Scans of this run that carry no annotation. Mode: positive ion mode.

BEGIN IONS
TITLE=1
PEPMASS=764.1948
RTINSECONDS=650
117.0894 22
157.1270 23
186.1235 21
197.1131 19
342.2194 27
342.7227 19
409.2705 22
409.7600 21
438.2869 19
467.3143 18
496.3302 22
505.3293 23
525.3533 31
553.3553 20
583.4025 25
680.4493 30
737.5084 19
764.1969 100
END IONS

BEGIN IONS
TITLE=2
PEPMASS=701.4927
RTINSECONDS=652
154.0521 3
184.0712 18
273.6939 3
284.8245 4
327.2273 75
328.2252 26
329.2342 5
351.2541 6
371.1602 4
371.2069 4
371.2565 8
372.2513 3
373.2330 100
374.2361 27
375.2394 7
416.3177 4
417.3008 4
419.2283 4
END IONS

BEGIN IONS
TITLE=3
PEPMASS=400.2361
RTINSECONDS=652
104.0487 73
108.0772 76
115.9652 72
133.1017 81
143.0763 88
173.1353 81
189.1314 73
195.0766 76
201.0884 79
248.2312 73
258.9710 84
272.1046 75
309.2944 75
312.2997 80
358.1977 79
363.3172 73
380.3233 100
398.2207 73
END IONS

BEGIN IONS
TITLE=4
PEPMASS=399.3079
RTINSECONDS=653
97.1065 9
101.0775 9
105.0731 9
115.9759 8
147.0841 10
168.1701 10
176.9930 13
185.1018 9
190.9783 9
201.0151 9
213.0607 8
241.2317 9
283.0137 8
322.1964 8
335.8171 8
397.2501 11
397.2978 10
399.3096 100
END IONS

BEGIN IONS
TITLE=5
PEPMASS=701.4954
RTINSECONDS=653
160.1081 10
184.0743 100
185.0771 19
210.1144 13
327.2250 72
328.2259 19
338.1963 13
341.2823 16
343.2487 10
344.1441 11
354.2076 11
363.8326 11
373.1826 11
373.2346 81
374.2192 16
375.2220 15
386.2650 12
401.2888 12
END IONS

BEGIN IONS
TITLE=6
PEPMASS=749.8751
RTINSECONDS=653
108.0862 100
115.0752 28
117.0908 51
157.1233 39
166.1271 43
175.1317 89
177.1264 36
186.1257 37
195.1471 39
233.1737 54
244.1697 37
291.2175 26
371.2356 28
447.2959 49
563.3721 37
621.4246 45
679.4591 29
737.5005 49
END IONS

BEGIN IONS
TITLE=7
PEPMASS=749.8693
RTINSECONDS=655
108.0866 56
115.0760 49
117.0915 79
137.1055 45
157.1202 40
166.1280 50
175.1326 100
176.7878 26
186.1216 64
195.1473 67
215.1387 25
233.1708 63
429.2733 26
447.2978 60
505.3347 32
563.3740 44
679.4566 29
737.5055 27
END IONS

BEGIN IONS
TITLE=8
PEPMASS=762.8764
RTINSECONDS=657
175.1317 58
389.2485 61
400.2494 54
409.2665 54
429.2771 52
438.2851 68
438.7878 56
447.2895 92
466.3023 56
467.3199 100
496.3278 94
505.3362 70
525.3569 62
554.8759 49
583.8905 59
621.4305 62
737.5063 71
738.5063 53
END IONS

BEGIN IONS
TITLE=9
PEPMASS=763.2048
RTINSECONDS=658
117.0921 71
175.1339 68
389.2475 54
409.2621 100
409.7640 62
438.7949 77
447.2961 53
467.3098 68
467.8121 47
496.3327 49
505.3469 49
525.3506 87
525.8427 59
554.8736 45
583.3857 52
583.8867 56
621.4130 61
737.4970 91
END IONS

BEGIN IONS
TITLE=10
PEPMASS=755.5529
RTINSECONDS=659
117.0908 62
175.1339 72
186.1261 82
351.7200 55
380.2403 97
409.2667 83
438.2806 62
447.2929 88
467.3101 100
496.3323 53
496.8351 54
505.3311 69
525.3486 85
525.8489 51
554.3704 54
563.3820 51
583.3853 58
679.4619 55
END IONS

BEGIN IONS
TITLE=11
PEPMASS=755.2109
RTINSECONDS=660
117.0926 85
157.1032 51
175.1336 47
186.1247 61
380.2519 73
389.2493 71
409.2599 86
409.7700 71
438.2845 74
438.7895 54
447.2927 100
467.3133 97
496.3265 96
496.8320 55
505.3344 71
525.3506 79
525.8491 78
554.3703 63
END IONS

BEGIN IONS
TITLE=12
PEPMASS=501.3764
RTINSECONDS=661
152.1041 12
162.9931 14
184.8912 28
211.0833 11
215.1254 12
221.1140 12
269.8138 10
275.1060 15
301.2265 11
304.7939 13
307.0621 12
343.2224 10
355.1227 12
385.2846 12
392.8122 11
432.0963 12
499.3733 15
501.3732 100
END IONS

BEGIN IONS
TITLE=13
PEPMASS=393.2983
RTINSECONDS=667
121.0302 15
126.9742 17
142.9988 19
149.0228 100
150.0265 13
153.0160 12
155.0379 14
158.9953 30
167.0407 14
170.9931 16
173.0124 22
174.9906 26
189.0066 24
208.8224 12
227.0608 13
313.1613 15
331.1736 13
349.1879 16
END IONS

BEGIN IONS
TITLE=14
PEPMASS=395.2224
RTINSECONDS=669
126.9665 24
131.0004 25
153.0242 26
157.0106 26
158.9945 55
170.9931 49
172.9861 23
173.0103 64
174.9901 100
176.9871 34
181.0477 26
184.9895 23
185.0052 38
186.9826 27
187.0051 36
189.0041 56
199.0267 46
313.1679 31
END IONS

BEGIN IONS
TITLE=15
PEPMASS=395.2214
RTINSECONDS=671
116.9731 23
130.9991 24
145.0145 27
157.0179 24
158.9944 63
170.9944 44
173.0091 57
174.9894 100
181.0516 30
184.9828 44
185.0119 38
187.0098 26
189.0026 68
190.9972 32
195.0668 22
203.0229 23
313.1662 22
315.1648 31
END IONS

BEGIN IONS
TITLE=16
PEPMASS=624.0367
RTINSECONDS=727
125.9924 2
221.9984 3
269.9341 3
287.9441 3
291.9384 3
311.9503 3
331.9537 3
351.9586 4
393.9663 4
455.9891 3
475.9904 4
477.9818 10
478.9970 4
540.0101 20
541.0038 3
558.0192 5
622.0302 100
624.0428 3
END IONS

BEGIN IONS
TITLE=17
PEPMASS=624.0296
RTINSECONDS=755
125.9920 3
248.9839 3
289.9411 3
353.9515 2
393.9725 5
413.9787 3
415.9792 4
455.9794 3
475.9993 3
477.9905 9
493.9964 2
540.0026 15
541.0096 4
558.0207 3
622.0298 100
624.0328 5
END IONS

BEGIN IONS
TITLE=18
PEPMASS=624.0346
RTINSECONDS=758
247.9340 2
267.9402 3
290.9301 2
291.9315 3
331.9559 3
352.9393 2
393.9734 4
395.9688 2
413.9790 3
415.9698 4
455.9869 6
475.9950 5
477.9920 7
540.0055 17
541.0155 4
558.0079 6
622.0298 100
624.0304 3
END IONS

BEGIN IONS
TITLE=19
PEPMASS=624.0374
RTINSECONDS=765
247.9335 4
269.9442 2
274.9305 2
290.9265 3
291.9378 3
331.9566 3
351.9575 3
391.9770 2
393.9674 5
415.9737 2
455.9843 3
457.9765 3
475.9969 5
477.9942 5
540.0006 16
558.0050 5
622.0304 100
624.0325 4
END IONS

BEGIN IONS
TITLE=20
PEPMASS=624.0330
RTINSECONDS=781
290.9260 2
331.9517 3
351.9636 2
353.9570 2
393.9743 5
413.9727 4
415.9719 3
455.9861 4
475.9914 2
477.9922 5
540.0074 14
541.0123 3
558.0124 7
622.0291 100
624.0280 3
END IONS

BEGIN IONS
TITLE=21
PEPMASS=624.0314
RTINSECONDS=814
125.9876 3
274.9310 3
289.9402 3
291.9368 3
331.9550 4
351.9545 3
373.9508 3
393.9769 9
413.9750 5
415.9648 4
416.9572 2
455.9952 3
475.9945 8
477.9862 13
540.0058 14
541.0020 3
558.0172 3
622.0307 100
END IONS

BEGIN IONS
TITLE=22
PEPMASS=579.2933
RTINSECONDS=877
87.8835 5
174.9779 4
233.1131 4
245.0751 4
255.1431 5
298.3009 4
299.0876 4
300.8468 4
301.1406 100
301.2154 5
302.1443 31
307.1161 4
323.0775 4
327.2396 5
328.2213 5
345.2318 4
427.1149 4
477.1255 4
END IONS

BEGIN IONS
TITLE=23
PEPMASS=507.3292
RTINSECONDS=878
107.9633 7
125.1294 9
142.8408 9
159.0883 8
170.0871 8
171.1004 7
287.2377 6
318.1127 7
322.1601 10
323.2548 7
327.3145 8
328.1458 8
349.2473 7
355.3024 7
358.1857 7
388.3259 7
444.1366 7
507.3288 100
END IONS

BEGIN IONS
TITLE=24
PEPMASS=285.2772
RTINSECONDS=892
122.1039 39
133.1024 47
135.1171 55
143.0864 57
145.1034 52
149.1301 100
157.1013 66
161.1330 40
171.1146 66
173.1256 72
177.1697 39
183.1146 69
191.1792 40
227.1455 45
231.1929 38
238.8824 38
243.2125 39
257.1917 55
END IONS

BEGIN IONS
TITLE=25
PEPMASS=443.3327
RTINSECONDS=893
109.0274 8
120.0828 9
153.9777 9
162.9040 8
165.0968 8
167.0348 11
173.0193 8
189.0118 10
192.0286 10
197.1359 9
203.0177 8
215.0202 8
243.1396 8
275.2838 9
415.2724 8
440.3449 8
441.2004 8
443.3329 100
END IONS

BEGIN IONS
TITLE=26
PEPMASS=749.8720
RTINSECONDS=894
108.0852 58
115.0743 34
117.0910 70
137.1065 48
157.1193 31
166.1229 45
175.1330 100
176.1472 25
185.1122 28
186.1208 28
215.1425 34
233.1726 68
331.2097 24
389.2483 25
447.2935 48
563.3738 41
679.4441 41
737.5144 28
END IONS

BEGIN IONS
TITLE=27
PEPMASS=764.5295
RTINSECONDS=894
108.0862 10
117.0923 16
215.1486 9
331.2066 11
351.2293 11
380.2402 9
389.2556 18
400.2581 10
409.2665 12
438.2893 12
438.7836 12
447.2909 11
467.3052 9
487.3257 8
496.3223 13
525.3564 9
525.8651 10
764.5264 100
END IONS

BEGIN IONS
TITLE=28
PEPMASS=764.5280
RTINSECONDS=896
117.0942 9
157.0999 9
342.2227 12
351.2214 9
380.7561 11
389.2522 9
409.2678 20
409.7670 9
438.7876 16
447.3026 11
467.3067 15
496.3134 12
496.8220 10
525.3607 14
563.3658 10
583.4058 10
583.9100 11
764.5263 100
END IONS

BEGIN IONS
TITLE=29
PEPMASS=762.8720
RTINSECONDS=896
117.0916 71
157.1235 58
186.1160 52
215.1385 93
380.2403 53
389.2539 51
409.2684 91
409.7699 50
438.2899 64
447.2972 54
467.3084 63
496.3138 100
496.8465 71
525.3474 53
563.3796 63
583.4021 48
621.4177 59
679.4572 53
END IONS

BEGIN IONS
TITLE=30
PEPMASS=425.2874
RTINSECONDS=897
145.0128 15
148.9815 15
153.0205 12
160.9888 16
173.0104 26
173.0312 13
174.9872 21
179.0984 11
187.0051 22
189.0064 25
190.9988 22
199.0212 11
203.0205 18
215.0350 14
342.1990 13
343.2404 10
395.2423 10
425.2892 100
END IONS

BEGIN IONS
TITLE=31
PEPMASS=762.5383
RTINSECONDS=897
117.0901 50
175.1325 52
186.1214 73
215.1461 51
233.1752 44
273.1877 40
313.1928 40
380.2421 48
389.2516 63
409.2657 94
438.2865 47
467.3091 100
496.3300 68
496.8326 44
525.3428 42
554.3729 46
679.4638 59
737.4977 72
END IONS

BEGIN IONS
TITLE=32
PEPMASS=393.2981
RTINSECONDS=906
116.9680 9
127.0712 8
130.9475 9
149.0206 100
156.9842 8
167.0342 11
173.0087 14
183.0570 10
184.9844 11
185.0029 14
189.0036 23
191.0252 10
199.0252 12
269.0759 9
281.1721 11
313.1710 12
349.1883 12
375.3372 9
END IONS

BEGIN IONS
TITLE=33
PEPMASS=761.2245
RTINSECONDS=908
108.0844 48
157.1189 54
175.1300 51
215.1386 50
233.1667 52
380.2401 52
380.7546 55
389.2535 50
438.2901 100
438.7807 63
467.3148 46
467.8130 60
496.3304 78
554.3707 63
603.9236 62
612.4149 62
737.4878 52
738.5076 72
END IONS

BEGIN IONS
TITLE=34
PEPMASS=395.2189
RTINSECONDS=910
116.9726 36
130.9987 53
145.0137 36
157.0158 36
158.9928 54
167.0341 41
170.9930 69
173.0091 77
174.9899 100
176.9867 40
184.9836 33
185.0098 71
187.0163 35
189.0056 71
191.0009 36
209.0817 38
213.0421 36
313.1703 49
END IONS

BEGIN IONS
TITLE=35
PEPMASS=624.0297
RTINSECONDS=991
247.9326 3
289.9320 2
329.9578 3
333.9437 2
373.9581 3
393.9688 3
413.9756 3
455.9854 5
457.9813 3
475.9908 3
477.9897 6
520.0039 3
540.0057 12
558.0172 6
622.0294 100
622.1371 3
624.0289 5
END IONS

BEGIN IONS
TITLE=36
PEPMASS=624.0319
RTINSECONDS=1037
267.9457 2
289.9477 2
329.9580 2
331.9591 3
393.9732 3
413.9721 4
415.9714 3
455.9879 5
475.9983 3
477.9925 7
478.9957 2
540.0045 10
558.0162 4
622.0305 100
624.0391 6
END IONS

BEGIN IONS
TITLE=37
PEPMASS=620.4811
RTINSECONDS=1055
125.9905 16
274.9296 15
287.9435 14
289.9429 18
331.9588 17
349.9484 14
393.9730 41
395.9629 15
413.9752 26
414.9544 13
415.9750 19
455.9907 31
475.9946 40
477.9900 46
478.9811 24
540.0063 100
541.0079 16
558.0139 33
END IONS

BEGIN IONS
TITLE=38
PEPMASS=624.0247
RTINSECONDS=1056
289.9385 4
331.9569 3
334.9648 2
351.9597 3
354.9448 2
373.9749 2
393.9655 3
395.9763 2
413.9760 4
455.9929 4
475.9976 5
477.9863 7
478.9868 2
540.0072 12
541.0052 3
558.0212 11
622.0312 100
624.0213 4
END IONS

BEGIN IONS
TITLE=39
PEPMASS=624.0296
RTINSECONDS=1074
254.9265 3
331.9554 3
332.0066 2
393.9697 3
413.9735 5
415.9736 3
416.9383 2
455.9903 5
457.9713 4
475.9918 3
476.9743 2
477.9963 6
540.0035 17
558.0187 4
559.0211 3
622.0304 100
622.1941 2
624.0256 5
END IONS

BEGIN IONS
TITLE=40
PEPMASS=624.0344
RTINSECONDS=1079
232.9256 6
269.9559 3
289.9557 3
331.9514 6
333.9464 4
351.9576 3
393.9681 5
413.9768 4
416.9665 3
455.9895 6
457.9900 3
475.9941 4
477.9897 10
478.9792 4
540.0037 15
558.0095 7
622.0299 100
624.0322 6
END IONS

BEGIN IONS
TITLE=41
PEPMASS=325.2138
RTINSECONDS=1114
103.0794 12
107.0460 9
109.0979 13
163.1501 9
167.9943 10
175.0067 12
191.1068 9
204.1775 9
232.9399 10
243.8839 10
249.9118 9
253.1241 9
267.0905 11
269.1345 9
307.2412 11
323.1681 12
323.1926 19
325.2113 100
END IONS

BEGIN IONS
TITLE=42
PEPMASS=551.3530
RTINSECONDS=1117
127.0397 11
151.0172 9
173.0059 11
186.0944 11
187.0641 12
251.1575 10
252.9469 9
258.0686 11
281.1017 9
297.2507 9
307.8022 10
323.8562 10
327.2261 19
345.2375 14
346.2538 11
377.0255 10
425.2101 10
551.3544 100
END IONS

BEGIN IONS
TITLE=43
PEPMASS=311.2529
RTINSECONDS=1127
95.0839 91
109.1012 73
121.1020 100
140.9274 95
142.0813 69
153.0244 79
153.0687 81
156.9864 68
159.1155 73
165.1338 81
170.1134 73
170.9077 76
199.0171 73
221.1075 70
222.0988 77
223.2170 68
224.2338 69
236.0261 69
END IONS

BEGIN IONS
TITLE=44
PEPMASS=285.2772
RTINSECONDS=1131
95.0913 68
107.0848 92
129.0696 71
131.0782 68
135.1145 72
136.9677 67
145.0943 98
149.1350 92
157.0985 73
159.0779 100
159.1196 99
170.1056 68
212.8741 68
227.1439 68
228.1560 81
234.7940 69
241.1588 95
269.2173 94
END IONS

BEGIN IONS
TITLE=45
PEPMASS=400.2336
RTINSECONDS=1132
149.1373 55
167.0334 75
172.0060 62
173.0070 73
175.0065 63
181.0498 60
181.7896 72
185.0103 64
185.9511 64
189.0064 100
199.0754 63
269.1017 61
343.2251 68
353.1877 58
380.2202 60
395.2219 57
396.0363 60
398.3340 66
END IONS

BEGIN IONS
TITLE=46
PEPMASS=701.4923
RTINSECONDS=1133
77.9474 10
82.0269 11
123.1116 10
133.0827 10
184.0756 16
230.1327 10
292.1797 10
327.2250 100
344.2236 15
371.1654 13
373.2332 59
374.2316 28
389.1852 12
409.2633 13
465.9323 11
561.2107 12
563.4932 21
642.5341 10
END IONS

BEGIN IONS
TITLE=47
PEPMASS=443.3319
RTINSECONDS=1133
112.9450 14
143.0923 17
143.9925 14
158.9725 16
176.9894 15
217.0473 14
221.0482 17
233.1550 17
256.9775 14
259.1585 18
265.1478 16
277.2092 17
306.9029 22
355.1814 17
440.3522 15
441.2725 32
441.2990 24
443.3306 100
END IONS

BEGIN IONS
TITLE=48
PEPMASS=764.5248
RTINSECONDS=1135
313.2032 11
342.7241 18
351.2231 12
380.2426 14
389.2556 16
438.7974 15
447.2908 11
467.3120 12
467.7916 11
505.3286 13
525.3411 20
583.3791 16
583.4095 13
612.9099 12
621.4106 14
680.4495 12
737.4979 29
764.5284 100
END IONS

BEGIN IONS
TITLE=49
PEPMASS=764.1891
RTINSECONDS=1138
115.0757 17
157.0992 34
371.2360 16
380.2471 21
389.2505 16
409.2747 25
438.2921 17
496.3233 18
503.3174 17
505.3328 16
525.3455 28
545.3662 17
554.3712 20
621.4008 15
641.4187 21
679.4619 26
679.5028 21
764.1890 100
END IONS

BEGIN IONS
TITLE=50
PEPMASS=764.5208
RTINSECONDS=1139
228.8259 10
233.1739 15
255.1486 11
322.1934 14
342.2256 11
351.2247 12
389.2534 12
400.7574 14
409.2646 12
447.2859 13
496.8328 13
525.8577 22
563.3815 11
641.4463 14
679.4783 14
699.4479 14
738.5068 12
764.5278 100
END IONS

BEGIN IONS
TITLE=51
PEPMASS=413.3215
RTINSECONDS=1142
101.0211 9
107.9624 9
151.9345 10
155.1364 10
156.1432 13
174.9907 9
177.1376 9
205.0843 10
211.8949 11
227.0284 10
241.0577 9
321.0933 8
324.2354 9
356.3588 11
369.2462 9
396.2657 9
398.3934 11
413.3224 100
END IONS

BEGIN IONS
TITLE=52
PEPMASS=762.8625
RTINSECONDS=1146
157.0983 100
175.1305 90
186.1251 66
233.1733 48
438.2955 48
447.2946 82
467.3063 81
496.3291 72
505.3334 50
525.3500 49
525.8369 46
554.3793 50
555.3751 57
563.3809 54
640.9576 41
643.4460 45
679.4490 64
737.4892 52
END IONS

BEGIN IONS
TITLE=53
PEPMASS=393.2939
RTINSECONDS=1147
126.9666 8
134.0996 7
149.0217 100
150.0269 14
159.0289 7
170.9954 14
173.0088 9
174.9893 12
177.0060 7
184.9875 9
185.0091 11
189.0066 12
199.0003 7
199.0209 10
313.1661 7
326.1672 7
331.1782 10
349.1834 7
END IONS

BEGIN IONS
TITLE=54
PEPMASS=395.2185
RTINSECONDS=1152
116.9810 60
130.9996 44
142.9950 38
158.9935 64
169.0121 33
170.9950 74
173.0092 92
174.9888 100
176.9848 35
184.9849 50
185.0105 57
186.9836 49
189.0064 49
191.0025 61
200.9988 36
213.0417 41
313.1716 45
331.1756 33
END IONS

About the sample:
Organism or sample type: Homo sapiens
Mass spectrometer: maXis
Study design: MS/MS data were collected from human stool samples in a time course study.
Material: stool
Method: maXis instrument, MS/MS
Project: Human Stool Study from Human Stool
Keywords: Human, Time Course, Stool
Accession: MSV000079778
